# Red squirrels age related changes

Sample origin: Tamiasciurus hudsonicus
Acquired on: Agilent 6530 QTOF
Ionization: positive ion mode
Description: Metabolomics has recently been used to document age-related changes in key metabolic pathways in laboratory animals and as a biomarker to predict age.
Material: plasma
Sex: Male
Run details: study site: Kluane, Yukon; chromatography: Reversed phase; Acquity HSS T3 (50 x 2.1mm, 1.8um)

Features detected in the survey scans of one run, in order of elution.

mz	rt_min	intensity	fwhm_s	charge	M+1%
243.134	6.82	7.2e3	6	-	-
446.230	6.84	4.2e3	4	1	29
258.170	6.84	3.4e3	5	-	-
389.180	6.85	1.7e4	4	1	21
187.133	6.85	3.2e3	5	-	-
183.063	6.91	1.1e4	6	-	-
143.070	6.91	4.7e3	5	-	-
274.181	6.93	5.9e3	6	-	-
302.207	6.94	5.3e3	5	-	-
255.128	6.97	6.5e3	5	-	-
225.077	6.98	5.6e3	7	-	-
156.103	6.98	5.2e3	5	-	-
389.179	6.99	1.6e4	4	1	18
196.095	6.99	1.5e4	5	-	-
174.113	6.99	1.2e4	5	1	14
128.107	6.99	8.3e3	6	1	13
194.082	7.02	3.8e3	5	-	-
216.064	7.03	7.8e3	5	-	-
209.114	7.05	3.8e3	7	-	-
215.132	7.12	5.1e3	5	-	-
327.202	7.16	7.3e3	4	1	22
344.228	7.16	6.8e3	4	-	-
297.138	7.18	8.6e3	5	1	16
332.207	7.22	5.6e3	5	1	26
118.087	7.25	4.2e3	444	-	-
358.180	7.30	1.3e4	6	1	21
293.100	7.31	6.1e3	5	1	18
274.173	7.31	3.3e3	6	1	21
246.170	7.32	6.1e3	5	1	16
127.047	7.33	5.0e3	6	-	-
156.102	7.34	1.8e4	5	1	10
132.102	7.34	1.5e4	6	1	9
216.160	7.35	1.7e4	5	1	16
86.097	7.35	8.2e3	5	1	7
209.115	7.36	7.3e3	5	1	12
215.126	7.44	8.6e3	5	-	-
128.071	7.46	5.7e3	5	-	-
158.999	7.50	3.7e3	60	-	-
211.131	7.53	1.1e4	5	1	14
153.127	7.53	6.1e3	5	1	14
283.134	7.56	1.6e4	5	1	25
311.130	7.56	5.8e3	5	1	25
329.141	7.57	1.1e4	5	1	24
228.064	7.57	7.8e3	5	-	-
206.082	7.57	1.3e4	5	-	-
207.094	7.57	3.6e3	3	-	-
215.125	7.59	3.9e3	9	-	-
223.096	7.61	4.0e3	6	-	-
273.133	7.62	3.3e3	7	-	-
311.132	7.67	3.4e3	5	2	29
377.146	7.75	1.8e4	4	1	22
209.114	7.78	8.5e3	6	1	14
147.058	7.81	1.6e4	5	1	12
146.061	7.81	6.5e3	4	-	-
307.116	7.84	3.9e3	5	-	-
316.142	7.85	3.7e3	6	1	28
321.096	7.86	8.1e3	5	1	18
166.086	7.88	7.0e3	6	1	21
210.110	7.88	6.4e3	5	-	-
162.091	7.88	6.0e3	5	-	-
170.116	7.88	4.4e3	5	-	-
239.090	7.89	9.8e3	5	1	14
190.086	7.89	3.2e3	5	-	-
199.097	7.90	4.1e3	5	-	-
187.097	7.92	8.1e3	5	-	-
169.085	7.92	1.4e4	10	-	-
97.971	7.92	3.1e3	160	-	-
242.107	7.93	6.7e3	10	1	19
500.271	7.97	4.2e3	5	1	36
137.059	8.01	1.7e4	11	1	11
183.061	8.01	6.2e3	6	-	-
319.078	8.02	7.4e3	5	1	20
308.152	8.03	1.0e4	7	-	-
517.766	8.04	7.7e3	4	2	63
388.251	8.07	1.0e4	4	-	-
371.226	8.07	6.9e3	3	-	-
128.106	8.07	3.8e3	8	-	-
347.125	8.07	4.7e3	5	1	20
274.176	8.09	1.1e4	5	1	14
229.098	8.11	3.4e3	4	-	-
269.091	8.12	1.5e4	5	-	-
143.033	8.13	3.2e3	11	-	-
186.112	8.17	3.2e3	5	-	-
273.085	8.31	1.7e4	5	1	17
266.140	8.36	1.2e4	5	1	22
185.115	8.37	6.9e3	5	-	-
388.191	8.40	4.9e3	41	-	-
204.124	8.41	4.0e3	9	-	-
226.107	8.41	3.4e3	9	-	-
428.206	8.42	4.9e3	5	1	24
370.180	8.43	8.4e3	36	-	-
116.030	8.43	3.1e3	191	-	-
157.086	8.47	1.0e4	5	-	-
610.801	8.56	4.2e3	4	2	69
176.071	8.59	2.0e4	5	1	18
130.065	8.60	3.6e3	5	1	11
155.071	8.61	5.7e3	5	1	12
198.054	8.61	5.3e3	5	-	-
195.064	8.62	1.1e4	5	1	11
355.174	8.62	3.8e3	4	-	-
544.195	8.62	3.1e3	3	-	-
541.206	8.62	9.5e3	4	1	35
466.215	8.63	5.0e3	5	-	-
412.211	8.64	1.6e4	7	1	27
434.192	8.64	1.1e4	4	1	23
234.079	8.65	8.8e3	9	-	-
367.131	8.65	3.5e3	6	-	-
483.125	8.65	3.2e3	9	-	-
366.127	8.66	1.8e4	7	2	46
447.075	8.66	3.3e3	9	1	27
271.081	8.67	1.3e4	5	-	-
299.165	8.67	1.1e4	6	1	25
301.145	8.67	7.5e3	6	-	-
141.091	8.67	4.7e3	7	-	-
737.255	8.67	4.1e3	6	1	57
249.101	8.67	3.1e3	5	-	-
539.193	8.67	2.0e4	6	2	68
297.148	8.67	8.2e3	4	1	20
386.636	8.67	7.5e3	7	2	61
385.108	8.67	7.3e3	5	1	24
347.151	8.67	7.1e3	6	1	23
885.334	8.67	5.6e3	4	2	118
237.128	8.67	5.5e3	4	-	-
221.132	8.67	4.8e3	6	-	-
747.211	8.67	4.8e3	6	1	47
675.279	8.67	3.2e3	5	1	46
293.132	8.67	3.2e3	4	-	-
181.084	8.68	6.5e3	9	1	13
203.080	8.69	5.1e3	9	-	-
182.565	8.70	1.8e4	9	2	28
213.566	8.70	3.3e3	9	-	-
212.090	8.71	1.0e4	5	-	-
773.231	8.71	3.8e3	8	1	51
427.092	8.72	6.9e3	9	1	24
431.104	8.72	5.0e3	10	-	-
211.095	8.73	4.7e3	4	-	-
225.111	8.75	7.2e3	5	-	-
213.109	8.75	3.7e3	7	-	-
228.064	8.77	9.6e3	5	-	-
206.082	8.77	8.0e3	5	-	-
131.050	8.78	7.1e3	5	-	-
335.092	8.82	3.7e3	6	1	22
256.190	8.82	3.6e3	5	-	-
432.280	8.87	8.6e3	4	1	24
437.237	8.87	2.0e4	4	1	19
415.255	8.87	6.0e3	4	1	27
238.108	8.91	4.3e3	5	-	-
241.105	8.92	4.0e3	14	-	-
143.107	9.06	3.2e3	6	-	-
125.096	9.07	3.4e3	5	-	-
235.088	9.07	6.7e3	5	2	28
208.133	9.07	3.4e3	4	-	-
285.149	9.08	1.9e4	5	1	18
366.191	9.08	1.8e4	4	1	24
241.158	9.08	7.4e3	5	-	-
719.304	9.08	6.0e3	4	1	52
183.099	9.08	4.7e3	5	-	-
349.165	9.09	3.7e3	5	1	34
192.067	9.17	4.2e3	6	-	-
237.111	9.22	4.5e3	9	1	16
216.159	9.22	3.9e3	5	-	-
142.966	9.40	3.7e3	53	-	-
193.086	9.41	3.1e3	8	-	-
212.093	9.44	6.9e3	3	-	-
239.127	9.50	3.2e3	4	1	17
239.123	9.53	3.2e3	5	-	-
355.174	9.55	4.4e3	6	-	-
481.262	9.58	1.7e4	4	1	22
476.307	9.58	7.7e3	4	1	26
459.280	9.58	6.0e3	4	1	23
308.187	9.58	4.3e3	5	-	-
181.085	9.61	3.4e3	10	-	-
237.111	9.63	3.3e3	7	-	-
369.153	9.68	8.2e3	5	1	20
795.872	9.69	4.0e3	4	2	71
210.112	9.72	3.5e3	6	-	-
745.349	9.74	6.3e3	4	2	74
531.205	9.76	3.4e3	5	1	29
232.097	9.78	6.6e3	5	1	19
213.109	9.78	3.7e3	6	-	-
254.081	9.79	4.0e3	6	-	-
223.097	9.84	4.3e3	19	-	-
922.010	9.91	1.0e4	1228	-	-
210.111	9.94	1.0e4	5	1	14
188.129	9.94	6.2e3	5	1	13
212.128	9.98	4.2e3	5	-	-
137.132	10.04	4.0e3	5	1	15
186.148	10.05	5.2e3	6	-	-
200.129	10.05	3.6e3	9	-	-
199.129	10.08	6.5e3	4	-	-
369.153	10.12	5.1e3	5	-	-
267.122	10.14	1.4e4	5	-	-
227.128	10.14	4.6e3	5	-	-
337.212	10.17	6.2e3	5	1	28
213.109	10.21	3.7e3	5	1	16
520.333	10.22	6.0e3	4	1	29
213.111	10.22	3.8e3	5	1	15
525.289	10.23	1.3e4	4	1	27
503.307	10.23	4.4e3	4	-	-
163.133	10.24	1.8e4	5	1	11
